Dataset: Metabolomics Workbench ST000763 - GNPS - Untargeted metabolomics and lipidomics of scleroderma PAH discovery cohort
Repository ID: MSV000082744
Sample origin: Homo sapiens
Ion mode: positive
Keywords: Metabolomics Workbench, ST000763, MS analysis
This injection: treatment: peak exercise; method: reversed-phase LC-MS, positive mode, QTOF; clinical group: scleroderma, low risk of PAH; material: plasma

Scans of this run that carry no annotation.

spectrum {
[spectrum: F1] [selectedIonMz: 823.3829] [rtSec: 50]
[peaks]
<823.3755, 583>
<455.1621, 27>
<453.1656, 22>
<439.1951, 45>
<438.1959, 67>
<437.1918, 1000>
<416.2143, 54>
<415.2059, 45>
<409.1671, 423>
<408.1843, 23>
}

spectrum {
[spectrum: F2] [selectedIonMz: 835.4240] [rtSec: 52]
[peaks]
<437.1928, 446>
<421.2159, 1000>
<420.1996, 34>
<287.1454, 29>
}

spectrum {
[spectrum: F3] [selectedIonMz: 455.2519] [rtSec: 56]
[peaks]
<455.2514, 1000>
<438.2365, 63>
<419.3543, 9>
<414.2698, 14>
<368.2465, 16>
<357.1467, 10>
<133.0637, 10>
<120.0896, 11>
<119.0859, 20>
<59.0627, 185>
}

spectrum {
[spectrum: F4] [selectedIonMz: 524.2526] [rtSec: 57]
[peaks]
<507.2252, 89>
<451.1636, 1000>
<433.1542, 44>
<395.1015, 351>
<387.1945, 59>
<377.0911, 73>
<339.0382, 24>
<331.1300, 127>
}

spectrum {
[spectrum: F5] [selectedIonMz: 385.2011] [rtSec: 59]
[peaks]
<385.2008, 111>
<367.1925, 73>
<251.1263, 635>
<235.1329, 75>
<133.0645, 1000>
<119.0837, 38>
<105.0690, 34>
<88.1126, 21>
<59.0622, 21>
}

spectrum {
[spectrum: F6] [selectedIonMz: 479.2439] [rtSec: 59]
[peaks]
<479.2404, 1000>
<438.1942, 15>
<435.2758, 6>
<434.1845, 7>
<419.1833, 116>
<88.1141, 12>
}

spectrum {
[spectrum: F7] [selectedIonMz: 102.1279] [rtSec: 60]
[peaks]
<102.1294, 1000>
<74.0985, 13>
<60.0846, 287>
<60.0479, 497>
<58.0677, 31>
}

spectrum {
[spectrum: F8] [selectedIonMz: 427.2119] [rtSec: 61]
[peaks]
<418.7992, 106>
<410.3134, 105>
<391.3183, 170>
<365.2013, 132>
<344.9974, 96>
<321.2077, 123>
<119.0854, 400>
<88.1147, 443>
<88.1099, 95>
<59.0633, 1000>
}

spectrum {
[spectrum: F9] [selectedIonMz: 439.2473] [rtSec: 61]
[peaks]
<439.2458, 718>
<305.1804, 111>
<274.9090, 82>
<261.1122, 505>
<256.9688, 119>
<214.9592, 97>
<133.0639, 165>
<119.0851, 1000>
<111.0426, 80>
<88.1108, 68>
}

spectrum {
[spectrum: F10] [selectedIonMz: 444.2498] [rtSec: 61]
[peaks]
<427.3697, 218>
<427.3200, 181>
<427.2073, 1000>
<409.3439, 206>
<399.2091, 265>
<363.3278, 97>
<265.1292, 114>
<119.0863, 611>
<102.1291, 130>
<88.1109, 121>
}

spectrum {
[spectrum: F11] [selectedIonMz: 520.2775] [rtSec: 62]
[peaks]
<503.2300, 1000>
<447.1677, 101>
<438.2030, 52>
<353.1814, 28>
<217.0972, 80>
<88.1133, 28>
}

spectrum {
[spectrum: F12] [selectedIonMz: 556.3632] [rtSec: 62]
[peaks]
<556.3643, 1000>
<521.4155, 47>
<483.1781, 32>
<457.2606, 70>
<439.2454, 48>
<371.2267, 117>
<261.1127, 53>
<133.0851, 39>
<119.0873, 56>
<100.1129, 64>
}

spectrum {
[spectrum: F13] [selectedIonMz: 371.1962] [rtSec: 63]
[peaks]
<371.1961, 793>
<268.2670, 82>
<259.1899, 41>
<185.1293, 51>
<173.1337, 47>
<170.1066, 38>
<157.0987, 77>
<129.0555, 55>
<88.1150, 54>
<59.0638, 1000>
}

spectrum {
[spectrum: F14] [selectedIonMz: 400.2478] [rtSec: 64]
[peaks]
<400.2455, 501>
<383.1880, 52>
<337.1782, 44>
<233.1178, 115>
<187.1117, 32>
<133.0662, 109>
<88.1135, 1000>
}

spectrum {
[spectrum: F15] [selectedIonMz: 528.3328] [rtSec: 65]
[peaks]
<528.3295, 1000>
<511.3831, 711>
<493.3889, 202>
<387.2520, 86>
<371.2256, 511>
<229.2183, 93>
<177.1104, 141>
<133.0876, 211>
<89.0607, 83>
<88.1136, 316>
}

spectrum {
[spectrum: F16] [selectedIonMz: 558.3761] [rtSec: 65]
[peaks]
<558.3787, 1000>
<541.4061, 23>
<541.2911, 23>
<523.3120, 33>
<457.2843, 104>
<274.2810, 24>
<265.1705, 32>
<102.1318, 101>
<88.1142, 117>
<59.0667, 34>
}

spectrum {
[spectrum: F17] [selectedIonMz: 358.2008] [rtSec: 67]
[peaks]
<358.2018, 197>
<341.2616, 75>
<341.0948, 1000>
<323.2644, 40>
<285.1191, 44>
<256.9654, 336>
<229.0360, 126>
<191.1438, 62>
<173.1338, 87>
<88.1145, 65>
}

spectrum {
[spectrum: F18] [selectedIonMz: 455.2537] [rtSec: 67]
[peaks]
<455.2544, 1000>
<437.3704, 11>
<414.2738, 21>
<411.1585, 52>
<397.1800, 10>
<394.9890, 10>
<368.2634, 13>
<59.0630, 500>
}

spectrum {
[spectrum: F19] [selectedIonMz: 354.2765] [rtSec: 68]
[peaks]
<354.2796, 1000>
<337.2733, 205>
<337.1933, 126>
<319.2621, 138>
<312.1913, 197>
<294.1692, 133>
<253.1484, 109>
<199.1114, 97>
<103.0781, 113>
<88.1126, 921>
}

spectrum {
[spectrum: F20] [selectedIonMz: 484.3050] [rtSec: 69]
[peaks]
<484.3066, 1000>
<467.3644, 694>
<449.3577, 139>
<431.3517, 165>
<413.3421, 118>
<403.3589, 128>
<327.2038, 85>
<133.0852, 93>
<88.1134, 830>
<88.0785, 81>
}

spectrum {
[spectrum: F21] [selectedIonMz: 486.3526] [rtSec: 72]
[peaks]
<486.3558, 1000>
<469.3881, 46>
<469.3685, 67>
<469.2645, 45>
<451.3776, 89>
<433.3669, 134>
<415.3557, 149>
<399.2578, 49>
<391.3612, 39>
<88.1129, 412>
}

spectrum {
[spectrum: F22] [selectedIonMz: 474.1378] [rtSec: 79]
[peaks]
<457.2580, 86>
<433.1172, 1000>
<421.3684, 38>
<417.0879, 403>
<415.2142, 59>
<377.0542, 66>
<253.0689, 46>
<226.9521, 47>
<119.0856, 53>
<59.0639, 95>
}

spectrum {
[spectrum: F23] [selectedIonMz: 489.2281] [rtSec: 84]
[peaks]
<489.2272, 1000>
<472.2793, 9>
<431.1749, 10>
<416.2211, 5>
<341.1315, 10>
<335.1814, 5>
<119.0854, 5>
<105.0706, 8>
<59.0631, 261>
}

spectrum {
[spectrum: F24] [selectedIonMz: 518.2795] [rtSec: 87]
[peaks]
<516.6805, 28>
<459.2473, 1000>
<313.2740, 387>
<257.2492, 24>
<146.9813, 284>
<88.1136, 34>
<86.0991, 24>
}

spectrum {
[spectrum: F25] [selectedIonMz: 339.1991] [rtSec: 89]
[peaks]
<339.2028, 124>
<256.9676, 38>
<256.1005, 57>
<219.0152, 38>
<189.1274, 1000>
<158.9969, 89>
<133.0645, 510>
<105.0700, 39>
<102.1291, 33>
<98.9760, 33>
}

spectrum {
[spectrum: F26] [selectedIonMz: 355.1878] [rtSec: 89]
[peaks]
<296.1770, 201>
<295.1941, 201>
<273.1733, 1000>
<255.1340, 420>
<221.1179, 304>
<205.1171, 188>
<188.1186, 401>
<159.1192, 843>
<119.0846, 221>
<88.1153, 247>
}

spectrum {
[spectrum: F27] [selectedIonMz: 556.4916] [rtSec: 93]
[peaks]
<539.4187, 269>
<521.4198, 267>
<503.4089, 58>
<498.3441, 219>
<497.3436, 46>
<371.2278, 1000>
<221.1383, 44>
<177.1124, 139>
<133.0865, 229>
<89.0617, 105>
}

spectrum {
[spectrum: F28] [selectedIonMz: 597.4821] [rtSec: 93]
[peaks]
<535.2874, 136>
<534.2890, 39>
<518.3201, 47>
<498.3467, 43>
<497.3380, 45>
<496.3389, 1000>
<478.3320, 72>
<184.0716, 85>
<104.1088, 78>
<59.0643, 41>
}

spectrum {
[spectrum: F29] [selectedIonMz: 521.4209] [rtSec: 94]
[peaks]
<521.4182, 1000>
<503.4228, 60>
<503.4034, 122>
<503.3324, 152>
<485.3935, 71>
<465.1776, 125>
<462.2558, 340>
<461.2545, 197>
<379.2838, 60>
<184.0747, 131>
}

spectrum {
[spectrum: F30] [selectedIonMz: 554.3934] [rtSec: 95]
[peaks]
<554.3928, 146>
<496.3388, 1000>
<478.3279, 79>
<184.0730, 127>
<104.1076, 30>
}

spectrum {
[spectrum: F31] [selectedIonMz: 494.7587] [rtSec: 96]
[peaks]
<477.2574, 203>
<477.2273, 135>
<477.2140, 391>
<435.1855, 65>
<435.1596, 1000>
<229.0033, 655>
<184.0765, 168>
<165.0289, 40>
}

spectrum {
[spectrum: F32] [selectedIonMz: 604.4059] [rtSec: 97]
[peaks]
<587.4099, 240>
<546.3721, 207>
<546.3476, 532>
<544.3411, 50>
<519.3253, 1000>
<496.3423, 56>
<460.2524, 323>
<305.2449, 102>
<177.1152, 69>
<104.1092, 59>
}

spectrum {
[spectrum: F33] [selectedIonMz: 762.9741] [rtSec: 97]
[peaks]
<762.9794, 1000>
<703.3348, 58>
<701.2758, 51>
<701.2477, 49>
<616.1758, 225>
<598.1618, 53>
<518.3302, 30>
<515.8132, 38>
<515.3120, 41>
<104.1075, 53>
}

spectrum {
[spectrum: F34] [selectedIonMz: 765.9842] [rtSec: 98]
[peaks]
<765.9819, 236>
<518.3217, 1000>
<459.2473, 244>
<104.1086, 30>
}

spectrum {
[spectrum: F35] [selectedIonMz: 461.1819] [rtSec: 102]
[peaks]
<461.1826, 1000>
<433.1566, 448>
<405.1277, 164>
<401.1494, 170>
<377.0875, 68>
<341.2246, 59>
<341.1988, 71>
<321.0309, 96>
<281.1790, 276>
<279.1092, 73>
}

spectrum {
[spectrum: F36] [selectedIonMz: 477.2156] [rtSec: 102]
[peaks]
<477.2131, 674>
<435.1708, 1000>
<417.1577, 29>
<379.1046, 162>
<271.0504, 24>
<229.0024, 493>
<183.0417, 214>
<165.0316, 134>
<147.0213, 49>
<117.0113, 52>
}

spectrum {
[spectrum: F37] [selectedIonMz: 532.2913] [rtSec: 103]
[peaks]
<515.4248, 462>
<515.3732, 411>
<514.4332, 205>
<473.2620, 1000>
<391.2977, 149>
<391.2775, 294>
<327.2872, 378>
<281.2495, 177>
<146.9833, 201>
<88.1138, 324>
}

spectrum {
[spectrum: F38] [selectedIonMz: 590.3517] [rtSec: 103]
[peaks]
<590.3468, 1000>
<573.3987, 32>
<491.2261, 89>
<435.1721, 178>
<435.1526, 47>
<392.2664, 24>
<340.2489, 22>
<229.0058, 54>
<183.0403, 30>
<88.1129, 217>
}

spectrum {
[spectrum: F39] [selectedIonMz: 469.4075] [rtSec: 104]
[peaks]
<452.3662, 728>
<433.3658, 171>
<415.3570, 153>
<284.1786, 986>
<283.1751, 1000>
<178.1161, 82>
<177.1128, 147>
<134.0892, 104>
<133.0847, 282>
<89.0602, 191>
}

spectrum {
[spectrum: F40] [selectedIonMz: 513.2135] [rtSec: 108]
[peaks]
<513.2132, 461>
<457.1495, 1000>
<328.2081, 29>
<250.9828, 109>
<184.0743, 27>
}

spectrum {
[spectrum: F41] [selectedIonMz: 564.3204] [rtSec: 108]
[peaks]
<564.3205, 1000>
<547.2704, 300>
<413.1940, 160>
<340.2537, 350>
<339.2501, 327>
<247.1599, 71>
<235.1468, 100>
<133.0667, 59>
<100.1140, 66>
<88.1136, 142>
}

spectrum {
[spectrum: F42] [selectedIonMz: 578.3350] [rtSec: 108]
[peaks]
<578.3356, 1000>
<560.4800, 24>
<518.2550, 79>
<491.2286, 85>
<457.2018, 41>
<457.1893, 17>
<435.1678, 50>
<229.0067, 20>
<102.1292, 32>
<88.1139, 278>
}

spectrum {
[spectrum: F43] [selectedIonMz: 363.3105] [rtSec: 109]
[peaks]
<363.3057, 1000>
<303.2124, 193>
<281.1821, 139>
<280.1333, 93>
<251.0496, 154>
<242.9843, 173>
<202.1571, 158>
<195.1201, 578>
<133.0872, 171>
<89.0603, 179>
}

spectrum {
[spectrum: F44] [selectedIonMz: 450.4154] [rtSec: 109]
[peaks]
<450.4124, 1000>
<433.3166, 26>
<433.1554, 225>
<432.3582, 18>
<415.3298, 45>
<414.3467, 21>
<367.1685, 19>
<88.1136, 682>
<59.0631, 36>
}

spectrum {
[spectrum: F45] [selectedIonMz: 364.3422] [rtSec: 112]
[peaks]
<364.3423, 1000>
<347.2864, 184>
<347.1723, 104>
<329.2635, 112>
<319.2780, 166>
<281.1841, 197>
<281.1514, 62>
<252.0516, 216>
<156.1351, 62>
<151.0983, 157>
}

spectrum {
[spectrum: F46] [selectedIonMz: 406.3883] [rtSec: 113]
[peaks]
<406.3876, 748>
<323.2040, 26>
<319.1985, 39>
<264.1340, 35>
<207.0337, 31>
<88.1136, 1000>
<88.0763, 20>
}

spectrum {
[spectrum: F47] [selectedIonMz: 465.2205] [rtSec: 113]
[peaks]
<465.2248, 349>
<448.3535, 104>
<331.1410, 481>
<313.1378, 159>
<259.0120, 199>
<237.1634, 268>
<235.1480, 1000>
<224.1711, 86>
<223.1467, 93>
<220.1243, 323>
}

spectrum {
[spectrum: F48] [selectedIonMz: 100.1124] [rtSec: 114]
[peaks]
<100.1143, 880>
<83.0875, 768>
<58.0671, 24>
<55.0569, 1000>
<53.0426, 37>
}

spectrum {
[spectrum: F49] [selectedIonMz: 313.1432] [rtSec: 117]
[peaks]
<313.1421, 644>
<296.1648, 65>
<254.1453, 61>
<239.1801, 47>
<239.0662, 147>
<212.1499, 33>
<205.0846, 432>
<149.0236, 1000>
<121.0318, 50>
<91.0554, 814>
}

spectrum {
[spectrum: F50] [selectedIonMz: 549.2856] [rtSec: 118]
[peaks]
<532.2713, 1000>
<531.3629, 59>
<490.2377, 68>
<412.1823, 49>
<398.1990, 83>
<184.0723, 54>
<133.0631, 44>
<120.0891, 98>
<119.0857, 200>
<59.0624, 61>
}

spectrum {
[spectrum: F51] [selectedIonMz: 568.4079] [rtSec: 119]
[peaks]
<568.4056, 155>
<510.3541, 1000>
<492.3429, 71>
<184.0735, 109>
<104.1082, 24>
}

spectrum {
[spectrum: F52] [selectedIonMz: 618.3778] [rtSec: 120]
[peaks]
<618.3757, 1000>
<616.4151, 6>
<600.4688, 12>
<559.1766, 7>
<533.3364, 76>
<532.3447, 7>
<531.2687, 29>
<474.2686, 19>
<119.0864, 7>
<88.1135, 170>
}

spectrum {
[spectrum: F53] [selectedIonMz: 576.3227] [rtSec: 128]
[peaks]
<576.3237, 1000>
<531.2729, 518>
<411.1808, 43>
<397.1996, 87>
<307.1170, 26>
<263.1281, 93>
<235.1471, 18>
<133.0649, 49>
<119.0860, 214>
<88.1137, 302>
}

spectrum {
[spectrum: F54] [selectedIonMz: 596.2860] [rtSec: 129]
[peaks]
<596.2877, 1000>
<578.4980, 130>
<578.4774, 104>
<561.4417, 36>
<560.4756, 36>
<536.2067, 44>
<511.1869, 102>
<477.0954, 103>
<462.1265, 49>
<88.1139, 373>
}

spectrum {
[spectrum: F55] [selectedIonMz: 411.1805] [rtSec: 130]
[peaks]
<411.1796, 1000>
<393.2872, 45>
<351.2036, 111>
<315.2359, 40>
<310.1692, 867>
<308.1592, 108>
<296.1833, 147>
<133.0834, 42>
<133.0628, 601>
<105.0679, 92>
}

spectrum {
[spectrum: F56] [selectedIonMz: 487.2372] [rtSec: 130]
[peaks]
<487.2347, 1000>
<485.6911, 9>
<431.1826, 11>
<431.1605, 11>
<281.0680, 168>
<235.1090, 229>
<225.0632, 10>
<217.0966, 102>
<151.0522, 38>
<133.0425, 10>
}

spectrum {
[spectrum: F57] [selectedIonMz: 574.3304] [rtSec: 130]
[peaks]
<557.2856, 1000>
<533.1763, 132>
<487.2353, 300>
<454.1893, 256>
<453.1755, 132>
<423.2215, 185>
<421.2002, 275>
<184.0723, 110>
<119.0873, 260>
<88.1136, 668>
}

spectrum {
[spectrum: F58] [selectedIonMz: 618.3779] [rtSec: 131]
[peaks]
<618.3751, 1000>
<616.4103, 16>
<531.2734, 35>
<88.1135, 530>
}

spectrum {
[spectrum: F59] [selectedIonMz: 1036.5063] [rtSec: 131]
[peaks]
<1036.5049, 461>
<549.3008, 25>
<548.2979, 438>
<533.2784, 45>
<532.2744, 60>
<531.2767, 1000>
<506.3655, 46>
<487.2196, 48>
<397.1989, 62>
<119.0848, 54>
}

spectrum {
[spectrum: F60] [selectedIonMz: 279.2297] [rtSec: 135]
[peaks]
<279.2265, 244>
<219.0897, 71>
<219.0536, 141>
<219.0171, 78>
<205.0852, 102>
<201.0460, 522>
<159.0319, 350>
<158.9956, 400>
<149.0235, 1000>
<98.9760, 562>
}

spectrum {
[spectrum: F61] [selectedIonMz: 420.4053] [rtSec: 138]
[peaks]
<420.4057, 610>
<403.3162, 70>
<403.2952, 48>
<385.2968, 60>
<337.2302, 32>
<325.0395, 121>
<301.2106, 46>
<297.0092, 42>
<171.1359, 373>
<88.1128, 1000>
}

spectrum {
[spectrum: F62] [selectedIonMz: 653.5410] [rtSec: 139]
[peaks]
<653.5451, 1000>
<651.4722, 6>
<550.2099, 7>
<546.3491, 5>
<465.2354, 19>
<185.0793, 9>
<123.0909, 76>
<59.0632, 103>
}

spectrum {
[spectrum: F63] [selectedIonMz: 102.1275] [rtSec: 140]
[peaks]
<102.1295, 1000>
<74.0981, 14>
<60.0844, 311>
<60.0481, 578>
<58.0682, 18>
<57.0722, 12>
}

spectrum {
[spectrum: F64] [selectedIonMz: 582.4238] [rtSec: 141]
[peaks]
<582.4244, 164>
<524.3714, 1000>
<506.3603, 65>
<184.0742, 101>
<104.1074, 25>
}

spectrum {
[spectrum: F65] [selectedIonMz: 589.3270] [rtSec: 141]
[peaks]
<589.3267, 1000>
<547.3508, 7>
<546.3477, 6>
<531.2765, 15>
<59.0635, 164>
}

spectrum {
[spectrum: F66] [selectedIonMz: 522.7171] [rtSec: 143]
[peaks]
<184.0744, 1000>
<88.1108, 346>
}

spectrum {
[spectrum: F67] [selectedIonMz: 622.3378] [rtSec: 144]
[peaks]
<622.3365, 1000>
<563.2719, 18>
<562.3172, 105>
<506.2958, 37>
<503.2483, 22>
<459.2198, 41>
<447.2173, 23>
<184.0739, 25>
<162.9460, 10>
<104.1104, 23>
}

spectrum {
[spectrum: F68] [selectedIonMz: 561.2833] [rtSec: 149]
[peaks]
<561.2862, 1000>
<501.3492, 15>
<501.3264, 23>
<479.2043, 60>
<423.0720, 14>
<97.0724, 7>
<88.1088, 13>
<59.0652, 83>
}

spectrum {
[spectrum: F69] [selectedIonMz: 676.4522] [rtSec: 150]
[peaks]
<676.4517, 1000>
<616.1735, 602>
<557.1597, 39>
<184.0728, 170>
}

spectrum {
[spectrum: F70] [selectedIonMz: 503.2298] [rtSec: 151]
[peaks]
<503.2278, 841>
<486.3394, 137>
<462.0743, 45>
<447.1696, 44>
<433.1552, 282>
<377.0909, 1000>
<321.0302, 409>
<175.0180, 44>
<147.0203, 107>
<88.1152, 105>
}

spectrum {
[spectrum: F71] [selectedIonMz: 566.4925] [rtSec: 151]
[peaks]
<566.4921, 1000>
<549.4562, 340>
<531.4374, 956>
<525.2144, 361>
<510.3521, 560>
<495.4092, 98>
<455.1450, 75>
<184.0737, 134>
<102.1292, 138>
<88.1141, 224>
}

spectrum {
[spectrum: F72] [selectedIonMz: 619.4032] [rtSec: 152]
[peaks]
<532.2792, 125>
<531.2817, 20>
<339.2500, 22>
<89.1168, 156>
<88.1134, 1000>
}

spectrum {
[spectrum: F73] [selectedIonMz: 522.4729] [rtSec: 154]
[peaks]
<522.4688, 1000>
<505.4130, 23>
<184.0720, 41>
<100.1072, 10>
<88.1132, 400>
}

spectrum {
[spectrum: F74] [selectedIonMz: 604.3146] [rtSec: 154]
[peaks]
<604.3063, 1000>
<587.4215, 67>
<531.2712, 561>
<397.2011, 55>
<263.1201, 48>
<243.1084, 28>
<237.1653, 42>
<133.0671, 49>
<119.0869, 87>
<74.0985, 387>
}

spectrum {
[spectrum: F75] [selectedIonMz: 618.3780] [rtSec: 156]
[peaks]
<618.3761, 1000>
<531.2716, 50>
<397.1930, 9>
<119.0863, 10>
<88.1134, 394>
}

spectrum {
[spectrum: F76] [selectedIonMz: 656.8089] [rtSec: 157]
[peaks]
<656.8066, 355>
<654.3307, 144>
<640.3125, 144>
<639.3099, 1000>
<637.3034, 991>
<583.2459, 394>
<582.2465, 94>
<581.2397, 361>
<527.1806, 79>
<525.1783, 84>
}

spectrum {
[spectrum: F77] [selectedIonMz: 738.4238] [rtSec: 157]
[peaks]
<738.4199, 1000>
<736.0616, 8>
<659.2849, 11>
<637.3041, 140>
<581.2418, 45>
<525.1774, 10>
<102.1282, 312>
<102.0913, 13>
<101.1096, 8>
<60.0827, 8>
}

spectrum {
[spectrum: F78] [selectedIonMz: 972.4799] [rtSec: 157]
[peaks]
<972.4772, 270>
<654.3312, 336>
<638.3105, 52>
<637.3033, 1000>
<581.2421, 174>
<525.1753, 32>
}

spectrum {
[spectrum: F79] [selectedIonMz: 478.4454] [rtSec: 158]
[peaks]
<478.4456, 1000>
<461.3659, 29>
<88.1131, 965>
}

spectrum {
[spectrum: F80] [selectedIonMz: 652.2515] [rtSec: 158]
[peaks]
<644.3266, 78>
<643.3103, 26>
<635.4072, 34>
<635.2864, 1000>
}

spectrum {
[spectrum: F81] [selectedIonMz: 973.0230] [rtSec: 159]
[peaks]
<655.3351, 138>
<654.3313, 259>
<638.3082, 501>
<637.3052, 1000>
<582.2457, 58>
<581.2391, 135>
<525.1796, 26>
}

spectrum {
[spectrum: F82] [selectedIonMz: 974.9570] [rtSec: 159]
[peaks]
<974.9531, 824>
<660.2955, 62>
<659.2869, 726>
<656.3164, 49>
<654.3301, 237>
<638.3118, 33>
<638.2899, 63>
<637.3032, 1000>
<581.2643, 32>
<581.2441, 100>
}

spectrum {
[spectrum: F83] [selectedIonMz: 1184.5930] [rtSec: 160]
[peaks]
<1184.5999, 582>
<654.3295, 40>
<637.3057, 114>
<548.3012, 87>
<531.2742, 1000>
<411.1769, 22>
<397.1989, 63>
<119.0859, 25>
}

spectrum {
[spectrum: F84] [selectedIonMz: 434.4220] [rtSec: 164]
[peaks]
<434.4192, 1000>
<417.3475, 60>
<417.3004, 63>
<417.2386, 22>
<417.2192, 63>
<416.3556, 22>
<351.2104, 30>
<119.0858, 23>
<102.1292, 30>
<88.1137, 738>
}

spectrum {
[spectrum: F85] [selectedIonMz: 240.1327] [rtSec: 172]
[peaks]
<240.1347, 1000>
<198.1458, 48>
<198.1211, 41>
<198.0923, 120>
<180.9752, 49>
<153.1074, 48>
<139.0894, 59>
<127.0864, 617>
<85.0410, 235>
<84.0791, 55>
}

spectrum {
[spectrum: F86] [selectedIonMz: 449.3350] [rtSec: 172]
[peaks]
<449.3417, 1000>
<403.3588, 13>
<366.2173, 54>
<366.1782, 54>
<348.1895, 35>
<344.9222, 23>
<85.0420, 17>
<59.0630, 308>
}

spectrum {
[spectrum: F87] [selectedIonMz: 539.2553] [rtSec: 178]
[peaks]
<522.4225, 1000>
<504.4223, 339>
<498.2761, 165>
<479.2520, 142>
<375.2260, 120>
<357.0565, 179>
<223.1695, 252>
<159.0827, 108>
<119.0770, 110>
<88.1123, 122>
}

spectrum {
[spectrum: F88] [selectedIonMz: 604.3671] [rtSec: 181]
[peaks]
<587.3242, 1000>
<545.2831, 67>
<544.3658, 67>
<531.2695, 644>
<435.1678, 77>
<324.2783, 124>
<323.2751, 82>
<119.0845, 140>
<88.1137, 83>
<74.0975, 458>
}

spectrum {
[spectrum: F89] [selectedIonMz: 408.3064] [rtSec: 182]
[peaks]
<408.3104, 240>
<406.2932, 57>
<391.2835, 534>
<279.1588, 103>
<266.1731, 55>
<250.1793, 141>
<221.1759, 92>
<195.1210, 45>
<167.0328, 196>
<149.0229, 1000>
}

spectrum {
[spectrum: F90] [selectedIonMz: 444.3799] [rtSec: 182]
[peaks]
<444.3759, 1000>
<427.3854, 62>
<427.2912, 380>
<409.3714, 105>
<408.3890, 45>
<381.3647, 59>
<377.3632, 58>
<315.1828, 221>
<310.2018, 119>
<59.0627, 283>
}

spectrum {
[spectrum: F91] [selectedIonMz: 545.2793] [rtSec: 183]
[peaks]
<545.2852, 769>
<528.3342, 36>
<528.3160, 43>
<485.2077, 55>
<435.1686, 1000>
<379.1042, 116>
<295.2066, 74>
<273.1793, 60>
<229.0037, 265>
<183.0397, 109>
}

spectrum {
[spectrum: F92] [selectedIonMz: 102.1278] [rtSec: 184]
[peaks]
<102.1295, 1000>
<84.0859, 9>
<74.0994, 13>
<60.0844, 350>
<60.0480, 447>
<58.0685, 18>
<57.0741, 14>
}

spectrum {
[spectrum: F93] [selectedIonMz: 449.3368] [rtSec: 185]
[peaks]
<449.3365, 1000>
<431.3506, 30>
<417.1628, 24>
<414.3347, 22>
<389.2579, 21>
<367.2813, 21>
<366.2074, 56>
<243.0149, 64>
<102.1311, 24>
<59.0631, 483>
}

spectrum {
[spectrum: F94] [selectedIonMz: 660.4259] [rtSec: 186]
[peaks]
<660.4267, 1000>
<643.4703, 11>
<624.4507, 14>
<600.1790, 17>
<575.1539, 20>
<573.3373, 34>
<496.2243, 28>
<387.2414, 14>
<316.1841, 18>
<88.1143, 151>
}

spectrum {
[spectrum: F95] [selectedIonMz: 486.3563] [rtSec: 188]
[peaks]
<486.3559, 1000>
<469.3965, 113>
<426.3473, 177>
<385.2539, 238>
<366.2860, 190>
<325.2333, 490>
<324.2287, 349>
<323.2244, 214>
<307.2443, 152>
<88.1129, 291>
}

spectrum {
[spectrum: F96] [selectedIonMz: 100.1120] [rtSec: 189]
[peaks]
<100.1139, 1000>
<83.0870, 676>
<55.0568, 973>
<53.0416, 42>
}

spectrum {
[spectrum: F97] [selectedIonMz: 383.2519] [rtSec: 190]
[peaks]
<383.2531, 623>
<341.2365, 25>
<323.2254, 1000>
}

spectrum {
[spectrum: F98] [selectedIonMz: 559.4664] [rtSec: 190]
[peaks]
<559.4716, 1000>
<541.4659, 175>
<541.4320, 40>
<175.1500, 23>
<133.0949, 20>
<119.0857, 13>
<109.1056, 18>
<81.0715, 16>
}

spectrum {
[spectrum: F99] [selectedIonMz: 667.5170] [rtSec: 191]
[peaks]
<667.5151, 1000>
<649.4875, 7>
<625.4883, 6>
<607.4951, 247>
<383.2475, 35>
<367.2818, 6>
<341.2378, 6>
<323.2256, 237>
<309.2093, 152>
<88.1121, 6>
}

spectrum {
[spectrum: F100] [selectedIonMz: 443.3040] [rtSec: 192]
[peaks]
<383.2837, 46>
<383.2460, 204>
<341.2376, 33>
<324.2259, 22>
<323.2261, 1000>
<309.2093, 190>
}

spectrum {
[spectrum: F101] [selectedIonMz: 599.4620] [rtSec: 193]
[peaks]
<599.4595, 633>
<582.3788, 138>
<526.3127, 23>
<221.1805, 412>
<220.1777, 1000>
<219.1743, 875>
<204.1468, 28>
}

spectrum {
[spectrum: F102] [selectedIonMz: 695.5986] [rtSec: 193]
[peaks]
<695.5994, 288>
<677.4130, 29>
<635.4828, 53>
<635.4476, 74>
<635.3988, 28>
<580.5380, 585>
<413.2625, 51>
<351.3083, 1000>
<350.3101, 34>
<59.0645, 30>
}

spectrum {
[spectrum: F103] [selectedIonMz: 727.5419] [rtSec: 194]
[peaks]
<667.5131, 1000>
<607.4998, 295>
<443.2667, 126>
<413.2602, 35>
<383.2533, 33>
<323.2237, 227>
<309.2147, 94>
}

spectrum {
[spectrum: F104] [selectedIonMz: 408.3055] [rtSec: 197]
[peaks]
<408.3103, 69>
<391.2844, 568>
<279.1588, 102>
<261.1472, 36>
<250.1781, 57>
<221.1742, 46>
<167.0338, 145>
<149.0233, 1000>
<113.1328, 32>
<71.0876, 36>
}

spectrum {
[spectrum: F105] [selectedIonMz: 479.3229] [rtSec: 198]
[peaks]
<479.3280, 52>
<89.1162, 234>
<88.1134, 1000>
}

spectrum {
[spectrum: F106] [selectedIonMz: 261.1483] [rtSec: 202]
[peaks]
<244.1309, 214>
<201.0651, 226>
<160.0372, 355>
<160.0047, 202>
<159.0299, 317>
<158.9966, 187>
<141.0055, 190>
<140.0063, 459>
<99.9784, 482>
<98.9755, 1000>
}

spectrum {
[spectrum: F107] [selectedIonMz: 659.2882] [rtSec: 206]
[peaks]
<659.2842, 1000>
<599.2983, 41>
<599.0168, 8>
<553.2555, 13>
<553.2347, 8>
<547.1029, 8>
<269.1593, 11>
<129.1039, 14>
}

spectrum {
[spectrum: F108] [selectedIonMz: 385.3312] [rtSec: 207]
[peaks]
<385.3301, 1000>
<368.3872, 14>
<368.3532, 70>
<298.1725, 65>
<197.1489, 16>
<128.9539, 23>
<102.0891, 15>
<97.1102, 15>
<88.1156, 57>
<59.0650, 41>
}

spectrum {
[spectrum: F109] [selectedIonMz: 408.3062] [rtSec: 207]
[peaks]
<391.2844, 532>
<279.1598, 113>
<261.1472, 43>
<167.0341, 151>
<149.0236, 1000>
<113.1332, 31>
<71.0880, 34>
<57.0732, 20>
}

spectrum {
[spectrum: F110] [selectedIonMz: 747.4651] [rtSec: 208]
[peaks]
<747.4701, 624>
<730.4393, 192>
<674.3784, 444>
<618.3137, 1000>
<600.3054, 77>
<562.2532, 403>
<506.2137, 88>
<506.1872, 310>
<276.0975, 137>
<177.0910, 90>
}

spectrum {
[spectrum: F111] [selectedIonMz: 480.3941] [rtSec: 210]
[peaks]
<480.3956, 1000>
<463.3933, 31>
<379.2288, 21>
<90.1191, 23>
<89.1171, 305>
<88.1136, 750>
}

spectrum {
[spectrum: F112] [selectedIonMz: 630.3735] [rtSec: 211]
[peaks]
<630.3738, 1000>
<613.4391, 22>
<531.2736, 349>
<411.1774, 24>
<397.2138, 16>
<397.1948, 58>
<307.1276, 19>
<240.1365, 42>
<119.0873, 51>
<100.1121, 85>
}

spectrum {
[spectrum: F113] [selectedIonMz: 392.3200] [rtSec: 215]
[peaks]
<280.1621, 79>
<279.1598, 39>
<262.1514, 24>
<168.0371, 69>
<167.0337, 136>
<150.0266, 508>
<149.0234, 1000>
<113.1331, 25>
<71.0875, 35>
<57.0729, 23>
}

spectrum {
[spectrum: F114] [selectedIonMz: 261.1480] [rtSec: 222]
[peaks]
<201.0582, 159>
<160.0409, 130>
<160.0293, 137>
<160.0011, 213>
<159.0305, 213>
<158.9909, 275>
<141.0055, 145>
<140.0027, 195>
<99.9803, 185>
<98.9753, 1000>
}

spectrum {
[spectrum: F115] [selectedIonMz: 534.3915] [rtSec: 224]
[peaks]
<517.2534, 296>
<474.2669, 283>
<439.1227, 1000>
<433.2375, 361>
<397.0465, 346>
<144.1179, 703>
<144.1097, 313>
<143.1548, 519>
<143.1199, 597>
<88.1161, 672>
}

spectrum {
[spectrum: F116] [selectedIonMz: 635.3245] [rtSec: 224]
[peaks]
<635.3187, 1000>
<579.2871, 72>
<579.2652, 179>
<579.2477, 57>
<523.2093, 225>
<467.1475, 39>
<413.2611, 139>
<271.2021, 49>
<227.0660, 36>
<163.1100, 38>
}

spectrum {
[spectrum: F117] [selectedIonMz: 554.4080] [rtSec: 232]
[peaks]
<554.4067, 523>
<537.3745, 1000>
<519.3792, 82>
<413.2640, 90>
<403.3069, 986>
<385.2944, 802>
<367.2880, 41>
<239.2413, 91>
<147.0641, 41>
<129.0558, 155>
}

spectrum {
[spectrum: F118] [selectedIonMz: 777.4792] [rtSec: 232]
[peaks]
<777.4772, 1000>
<760.5217, 67>
<742.4434, 113>
<704.3939, 204>
<648.3270, 448>
<592.2651, 122>
<524.2805, 285>
<468.2138, 105>
<219.1740, 600>
<179.1073, 112>
}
